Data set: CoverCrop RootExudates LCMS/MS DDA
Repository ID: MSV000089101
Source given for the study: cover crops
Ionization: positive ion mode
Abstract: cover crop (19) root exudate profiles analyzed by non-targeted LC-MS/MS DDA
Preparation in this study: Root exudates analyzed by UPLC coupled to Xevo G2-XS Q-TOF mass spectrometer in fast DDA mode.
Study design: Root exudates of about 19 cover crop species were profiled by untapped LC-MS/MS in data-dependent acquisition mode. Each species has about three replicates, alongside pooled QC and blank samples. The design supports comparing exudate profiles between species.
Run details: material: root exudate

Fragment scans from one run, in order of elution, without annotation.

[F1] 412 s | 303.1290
107.090 22
117.072 25
128.062 30
141.078 22
145.065 58
145.099 23
149.059 44
159.080 23
159.086 43
171.115 25
173.061 50
191.067 28
191.078 76
197.105 41
211.079 29
225.085 21
229.088 100
285.149 28

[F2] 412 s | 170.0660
65.036 4
66.045 2
91.059 2
92.051 18
93.058 100
94.059 2
116.069 2
128.062 20
140.052 3
141.067 3
142.066 4
151.057 2
152.062 16
153.064 7
154.061 3
154.070 2
155.075 3
168.077 5

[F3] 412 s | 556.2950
170.104 5
207.059 5
225.075 4
239.197 6
279.091 5
280.207 100
281.208 17
352.997 9
380.201 8
411.040 25
413.999 5
415.052 4
450.992 6
469.077 26
470.096 11
471.093 7
476.150 5
515.291 4

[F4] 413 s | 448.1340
149.023 55
150.027 4
189.055 9
190.065 1
207.065 100
208.069 7
247.099 2
265.107 39
266.111 3
297.040 16
298.046 2
355.081 36
356.085 6
413.124 14
414.129 3

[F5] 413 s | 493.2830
208.113 3
229.048 4
265.108 5
265.117 2
277.183 28
278.186 3
278.194 2
310.282 2
337.019 10
395.069 4
411.228 3
411.241 2
423.217 2
437.248 2
453.115 100
454.101 2
454.122 5
478.280 3

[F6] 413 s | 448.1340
121.030 1
149.023 53
150.030 3
189.055 7
207.065 100
208.068 8
247.098 1
265.107 33
266.114 4
297.041 14
298.042 1
355.081 32
356.085 5
413.123 13
414.129 2

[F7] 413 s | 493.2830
207.066 3
208.118 2
229.043 3
265.097 2
277.185 17
278.190 2
310.271 3
318.186 2
337.020 12
337.037 3
338.032 3
395.053 2
411.234 2
453.114 100
454.108 4
454.133 3
478.274 3
493.278 7

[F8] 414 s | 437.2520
103.047 15
121.070 11
149.026 47
149.035 22
155.030 20
207.064 100
207.074 34
213.081 10
214.155 15
231.081 18
235.099 13
265.110 15
271.109 17
280.208 31
280.221 14
379.093 19
394.197 35
419.236 10

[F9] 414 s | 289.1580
105.072 11
128.063 10
129.072 4
141.072 4
143.084 12
147.083 6
165.076 4
169.107 19
171.080 100
172.085 20
183.115 6
183.124 6
183.135 8
190.012 6
193.098 4
211.111 19
231.196 5
239.112 7

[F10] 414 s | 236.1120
136.065 4
178.077 3
179.085 2
193.093 2
195.079 2
204.094 2
206.094 5
208.112 6
209.099 2
220.096 5
220.113 12
221.098 7
221.120 100
222.103 2
222.122 11
222.133 3
223.155 4
236.115 2

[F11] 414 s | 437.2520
65.040 17
121.066 21
149.027 51
155.040 17
173.143 18
205.206 30
207.061 42
207.101 35
213.069 27
213.081 40
278.189 17
280.208 23
330.229 17
338.245 18
379.112 24
391.156 29
394.212 100
420.231 16

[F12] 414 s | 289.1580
128.063 11
133.098 6
135.081 6
141.067 5
143.088 5
144.088 6
145.099 5
149.053 6
149.141 5
154.080 8
159.131 4
171.082 100
172.085 9
183.120 7
211.109 7
229.124 15
229.206 6
249.137 5

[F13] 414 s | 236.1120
97.068 3
165.071 3
179.083 5
205.097 4
206.080 6
206.105 3
208.115 9
209.118 6
220.089 6
220.110 14
220.123 5
221.089 3
221.120 100
221.132 16
222.104 5
222.119 3
222.131 9
234.130 7

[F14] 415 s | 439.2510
73.035 4
80.060 4
87.047 5
89.058 14
89.065 11
93.072 7
102.066 7
102.072 7
119.083 4
121.066 100
124.080 8
133.085 20
133.099 5
149.099 4
165.089 10
165.098 6
177.114 6
211.146 4

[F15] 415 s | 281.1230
165.068 12
182.114 35
183.086 11
195.081 8
196.091 19
197.090 8
197.130 8
198.100 15
209.097 85
210.103 100
211.097 11
211.112 69
223.110 35
234.114 7
248.129 15
251.112 9
263.147 15
266.130 13

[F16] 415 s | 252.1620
153.073 55
169.097 60
170.105 72
180.097 60
181.097 78
182.098 55
182.114 73
192.098 72
196.088 61
196.116 72
207.117 66
208.114 99
210.128 62
222.133 54
235.117 100
237.149 51
238.091 49
238.144 56

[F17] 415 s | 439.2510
89.060 29
93.069 9
93.075 7
102.064 13
102.071 7
121.064 100
121.071 30
122.069 7
133.088 47
133.096 14
147.082 11
165.089 14
165.099 12
236.044 7
287.729 6
351.202 6
396.184 7
399.159 9

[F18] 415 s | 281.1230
182.110 10
197.095 9
197.104 14
198.105 8
209.095 12
209.107 12
210.105 22
211.110 100
211.119 39
212.119 11
223.112 44
224.111 10
224.123 13
238.138 12
239.138 10
248.127 10
263.145 10
266.133 11

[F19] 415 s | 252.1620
95.086 52
97.102 53
129.077 46
131.087 43
140.100 41
155.091 96
165.069 70
177.062 41
182.103 79
184.118 39
192.097 43
195.117 55
195.128 53
208.110 84
208.125 61
209.116 45
222.142 46
237.152 100

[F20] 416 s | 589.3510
86.095 8
86.100 12
207.044 8
209.127 54
209.136 34
268.169 28
281.032 8
322.214 100
359.773 7
390.299 9
391.080 10
393.242 8
393.268 9
456.843 10
516.917 18
535.441 10
558.181 8
571.286 13

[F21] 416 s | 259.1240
68.999 57
84.079 36
87.010 50
111.006 38
129.016 49
136.940 38
158.028 36
173.142 36
174.128 46
175.143 93
188.158 42
189.147 100
205.106 56
216.172 37
218.193 41
219.101 43
241.198 41
243.102 47

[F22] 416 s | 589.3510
114.093 16
181.133 34
181.142 18
209.125 40
209.135 19
210.129 14
223.029 13
229.129 13
268.168 16
279.162 31
295.172 14
295.198 18
296.201 14
300.206 29
322.217 100
349.144 19
397.291 13
447.330 18

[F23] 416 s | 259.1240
68.996 42
108.092 35
111.004 38
117.072 35
119.091 44
120.083 58
131.092 66
166.084 53
171.126 37
174.129 38
175.135 100
201.049 35
201.158 58
202.066 45
203.170 36
216.181 51
218.154 42
245.215 62

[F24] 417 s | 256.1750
129.071 21
170.099 26
170.110 26
171.110 32
184.107 30
185.129 28
198.132 20
199.134 66
199.146 67
212.149 44
213.152 100
214.161 20
223.115 40
226.162 23
227.166 23
228.163 21
228.174 24
240.176 38

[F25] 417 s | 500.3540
83.089 18
89.060 74
101.062 16
109.073 8
128.079 8
133.087 100
171.065 7
177.110 20
196.145 11
225.107 7
271.219 9
278.191 13
294.205 7
331.126 7
375.257 9
397.064 8
416.267 6
477.222 10

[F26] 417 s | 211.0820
115.057 11
141.077 7
153.072 39
154.072 10
155.083 14
167.087 17
168.089 8
168.099 20
169.098 7
169.112 8
181.068 13
181.110 11
182.071 7
182.083 19
193.100 10
196.089 100
196.104 19
197.093 10

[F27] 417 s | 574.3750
75.045 39
89.060 64
103.074 71
103.079 40
115.080 42
117.095 60
133.085 100
143.102 48
143.122 48
169.090 44
234.185 43
296.211 40
308.196 41
384.195 52
412.187 40
471.152 56
490.281 41
574.378 70

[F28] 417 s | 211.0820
129.079 17
141.072 19
152.060 18
153.069 40
153.076 18
154.074 22
154.081 21
155.086 22
167.080 29
168.092 27
181.063 20
182.111 19
183.086 18
193.095 19
195.100 27
196.089 100
196.106 16
197.097 24

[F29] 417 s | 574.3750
59.046 22
98.100 31
133.084 28
143.108 56
147.103 22
173.113 17
174.127 16
175.142 23
193.055 15
205.135 17
205.152 19
209.122 15
359.791 48
450.314 17
469.071 19
491.071 25
493.060 33
574.371 100

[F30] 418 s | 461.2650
89.057 8
89.065 20
91.054 9
93.072 6
102.067 21
119.086 7
121.067 100
122.068 9
124.079 7
133.086 42
147.088 6
149.096 8
155.102 6
165.092 18
177.111 8
247.098 25
248.193 7
426.271 7

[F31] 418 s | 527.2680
163.077 11
172.142 10
177.058 10
208.114 24
252.197 11
269.158 12
277.183 100
277.202 18
278.187 28
329.675 19
376.935 26
430.002 10
435.182 11
445.214 18
445.230 15
457.212 25
457.226 20
458.208 22

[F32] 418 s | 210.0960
85.083 15
153.069 37
155.082 23
165.068 21
166.070 14
168.096 79
178.078 14
180.088 35
180.095 18
181.066 15
182.095 15
193.101 36
194.102 81
195.078 21
195.100 33
195.112 55
196.087 42
196.094 100

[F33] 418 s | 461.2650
80.055 7
87.042 9
87.051 8
89.061 36
93.071 9
100.114 4
102.066 14
105.069 8
121.065 100
122.068 7
124.080 12
133.079 8
133.087 30
165.089 20
165.098 12
177.114 5
189.054 5
191.105 4

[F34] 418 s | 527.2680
100.107 12
141.056 13
211.125 20
276.237 13
277.183 100
279.199 15
392.759 12
420.214 17
421.313 16
430.172 15
443.069 12
446.206 15
457.215 14
458.218 24
469.557 21
470.164 13
509.277 20
527.268 83

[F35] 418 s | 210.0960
115.054 19
128.064 18
129.071 22
143.092 16
153.070 31
155.083 25
165.072 28
167.090 32
168.059 30
168.097 60
182.091 20
193.069 20
193.107 35
194.096 38
195.073 34
195.098 17
195.109 49
196.091 100

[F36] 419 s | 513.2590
167.133 5
211.124 5
387.216 100
388.222 10
469.314 7

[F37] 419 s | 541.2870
144.102 1
262.116 3
279.202 1
324.264 1
364.235 1
477.310 100
478.317 22
523.297 2

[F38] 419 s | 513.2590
205.091 6
279.137 5
387.215 100
388.220 15
388.243 8
460.242 9
467.293 5
495.275 5

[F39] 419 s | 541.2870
144.101 1
262.107 1
394.240 1
477.310 100
478.315 23
523.291 2

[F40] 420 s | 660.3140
133.086 2
241.164 2
310.257 3
332.125 7
332.163 100
333.129 2
333.164 14
333.178 5
333.202 2
351.157 36
352.145 2
352.163 5
451.209 2
453.773 2
486.245 2
537.543 2
652.352 2
660.308 3

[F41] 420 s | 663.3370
221.143 3
307.192 3
322.214 2
334.179 4
334.264 3
335.136 2
335.158 5
335.184 100
336.185 12
337.139 3
351.180 5
355.196 2
370.247 2
497.292 3
544.643 3
561.208 2
633.811 8
663.343 20

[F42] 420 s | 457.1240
149.022 37
189.056 33
193.045 17
193.055 17
233.076 11
233.090 5
238.215 43
239.219 7
247.098 10
274.197 41
274.212 8
297.047 8
325.071 5
341.070 100
342.074 13
371.123 5
399.116 5
399.155 5

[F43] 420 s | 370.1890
148.089 17
149.027 14
151.116 15
174.147 12
194.167 16
201.168 13
253.192 17
287.129 47
288.130 15
335.177 19
352.130 14
352.157 44
353.163 20
353.243 23
355.183 48
355.196 100
356.188 23
356.200 21

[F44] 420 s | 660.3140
127.076 6
147.073 7
332.129 6
332.163 100
332.180 21
333.145 6
333.174 33
351.155 60
385.119 5
394.077 10
405.209 5
408.245 7
421.699 8
449.090 7
555.628 8
608.324 5
642.136 6
652.805 5

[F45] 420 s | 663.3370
230.177 7
281.163 5
320.134 5
331.179 7
335.186 100
336.169 8
336.188 13
336.204 4
351.153 11
389.080 4
406.184 7
450.355 12
451.093 4
551.347 5
573.291 5
582.284 4
590.946 5
645.846 4

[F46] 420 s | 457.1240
149.027 50
189.055 46
193.045 17
193.057 27
207.065 22
231.191 9
233.080 8
238.216 68
271.168 7
274.197 34
275.202 7
287.104 7
297.041 33
341.064 100
342.062 27
342.078 11
355.082 10
426.210 8

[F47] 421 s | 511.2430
157.083 37
184.132 30
217.202 25
222.098 23
229.051 45
251.102 23
256.005 23
256.172 41
256.729 29
339.201 26
385.210 32
403.211 100
404.213 28
413.132 86
439.104 62
444.744 26
449.283 23
485.775 26

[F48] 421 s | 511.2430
89.060 30
107.970 24
156.113 27
229.045 28
265.082 36
265.111 100
265.140 41
296.206 35
323.147 27
369.224 36
385.198 45
388.828 25
403.194 46
403.220 58
404.210 40
416.335 38
429.224 33
439.111 31

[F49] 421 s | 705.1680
237.073 30
269.220 18
313.178 21
314.167 19
321.182 18
373.041 21
391.206 29
395.285 19
413.262 28
467.185 21
513.134 37
514.173 24
526.295 27
557.163 100
613.239 22
657.235 18
669.211 19
696.872 17

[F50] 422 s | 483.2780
77.039 7
80.054 4
80.061 5
87.044 7
89.061 28
91.057 5
93.070 8
102.067 11
105.064 5
121.065 100
124.077 5
133.087 53
146.101 7
147.079 9
165.091 35
177.115 11
311.230 7
401.163 6

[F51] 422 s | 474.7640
89.058 39
89.065 27
90.072 12
93.070 16
102.065 14
102.074 15
111.080 13
121.067 100
122.074 15
123.080 13
133.085 49
133.093 13
147.083 16
147.096 16
165.093 16
177.113 11
209.128 13
430.163 14

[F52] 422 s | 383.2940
72.080 13
93.072 15
126.124 16
135.077 18
137.143 15
138.071 17
147.116 13
161.031 16
191.190 18
211.081 23
241.126 14
297.180 16
321.686 36
343.231 28
348.290 96
349.292 27
365.322 100
366.295 17

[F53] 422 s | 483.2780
80.054 4
87.043 4
87.050 3
89.060 30
91.062 3
93.071 10
102.067 16
119.054 4
121.065 100
124.082 6
131.071 5
133.086 42
135.079 3
147.082 4
165.093 25
177.113 11
209.119 4
311.221 4

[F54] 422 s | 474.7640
89.063 27
93.068 16
93.076 14
102.068 17
103.057 15
121.062 88
121.071 100
133.087 98
135.095 15
147.078 17
147.088 11
148.089 13
149.028 11
165.090 12
171.088 25
210.126 11
333.190 11
439.292 12

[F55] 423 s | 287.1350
88.078 20
93.070 31
109.067 28
116.076 81
128.067 28
141.071 48
142.079 23
157.107 34
169.102 22
171.085 51
183.119 19
189.092 100
201.095 22
221.098 30
236.124 31
251.146 37
257.216 26
269.152 73

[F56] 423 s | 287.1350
106.085 10
128.058 9
142.079 10
143.091 13
149.064 8
149.092 11
169.071 10
169.105 10
171.081 13
187.074 15
189.093 100
201.091 10
206.190 10
210.096 7
217.122 7
227.112 9
251.145 30
269.156 50

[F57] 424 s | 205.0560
91.060 8
115.055 100
116.063 6
116.069 8
127.054 9
128.061 62
129.066 8
131.089 15
141.070 100
143.048 16
143.086 11
164.062 45
164.071 10
169.063 26
169.072 15
170.070 10
190.079 9
202.082 6

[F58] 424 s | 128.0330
76.032 3
77.041 5
78.048 29
101.036 3
101.042 2
102.047 100
103.048 9
126.047 15

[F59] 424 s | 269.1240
91.055 24
131.089 30
142.079 23
159.118 28
166.074 22
171.078 59
171.124 27
175.075 79
181.107 25
189.092 84
195.083 24
195.118 35
199.110 43
221.095 40
236.117 86
239.167 27
251.144 100
252.173 22

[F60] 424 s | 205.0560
91.055 11
115.054 100
116.058 17
127.054 11
128.062 36
128.073 9
129.067 9
131.086 13
141.067 61
141.074 55
141.079 32
142.071 14
143.049 12
143.091 19
164.062 58
165.071 10
169.063 16
190.078 16

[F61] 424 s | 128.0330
76.029 3
77.041 4
78.047 14
102.046 100
103.047 2
126.045 12

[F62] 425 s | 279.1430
86.098 1
171.036 1
173.052 4
182.107 8
182.118 4
193.101 1
195.084 4
201.047 78
202.053 7
209.097 100
210.103 64
211.109 8
223.118 2
235.116 1
236.123 1
237.128 2
264.153 1
265.184 2

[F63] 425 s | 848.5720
183.178 1
240.231 25
241.237 15
285.295 1
365.287 2
423.293 27
424.295 37
425.290 50
426.289 22
427.287 2
445.272 5
480.204 1
665.519 1
666.126 1
783.729 1
809.380 1
831.905 1
848.576 100

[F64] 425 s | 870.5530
206.043 2
240.223 1
240.236 3
391.098 4
423.279 2
423.312 3
445.276 11
446.267 6
446.284 4
447.275 9
448.255 2
448.276 4
522.254 4
781.102 2
827.327 2
829.464 2
859.820 2
870.552 100

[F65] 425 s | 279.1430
154.080 1
173.049 4
173.059 3
182.108 11
194.096 1
195.080 3
201.047 100
202.051 8
202.059 2
203.093 1
209.097 89
209.165 1
210.104 69
211.108 6
221.092 1
240.237 2
264.141 1
265.184 4

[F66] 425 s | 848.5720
240.227 16
240.237 14
241.228 8
241.239 14
423.283 40
423.313 5
424.291 61
425.293 54
426.273 7
426.283 24
426.301 23
427.284 5
445.279 14
685.344 8
804.827 11
809.402 10
812.689 5
848.574 100

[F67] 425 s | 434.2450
67.057 3
109.104 3
191.102 3
215.145 3
240.232 100
240.246 16
241.230 6
241.238 18
283.267 6
285.281 6
285.297 5
307.279 4
328.213 6
344.035 3
394.159 4
416.188 7
421.155 4
427.255 4

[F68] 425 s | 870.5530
285.299 6
327.192 6
421.241 6
445.268 22
446.268 17
447.262 10
447.276 6
550.876 6
569.256 4
631.306 9
648.607 5
710.185 4
798.334 7
805.450 5
837.521 4
852.430 5
867.566 8
870.554 100

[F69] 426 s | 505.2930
77.042 6
80.055 15
89.060 35
89.065 18
91.055 6
93.071 13
102.070 19
121.065 100
122.067 8
133.086 59
146.092 8
147.083 16
155.097 15
165.091 38
177.113 25
265.107 11
445.271 8
445.290 6

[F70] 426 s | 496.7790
89.061 49
93.073 34
121.062 74
121.069 100
133.087 78
146.098 16
165.088 20
171.129 23
209.115 34
222.952 18
238.140 19
308.228 26
309.150 18
336.238 17
446.548 17
451.152 17
457.160 21
461.223 19

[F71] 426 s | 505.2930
87.045 12
89.060 44
93.068 9
119.052 8
121.065 100
121.071 27
122.070 14
133.087 82
134.090 9
147.082 10
149.099 11
165.092 40
177.108 15
208.070 8
209.114 10
265.101 9
265.116 9
505.289 11

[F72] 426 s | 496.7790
89.062 18
91.059 21
93.072 26
121.066 100
133.089 42
165.091 41
192.906 21
329.207 24
357.175 19
404.220 22
425.261 19
437.247 20
451.143 20
457.285 27
457.357 23
479.279 41
482.276 25
483.249 23

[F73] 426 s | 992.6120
133.092 10
429.246 3
445.267 4
511.272 3
512.283 4
654.331 4
673.407 5
781.465 3
829.288 6
844.358 3
919.353 3
943.824 5
975.571 11
977.597 4
981.859 17
990.293 4
990.330 9
992.600 100

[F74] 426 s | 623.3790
133.089 64
208.063 58
262.904 91
289.143 57
312.193 68
326.190 81
335.173 85
355.086 87
376.077 58
396.152 64
403.806 62
466.311 100
577.075 92
579.383 53
592.995 55
606.348 74
609.295 53
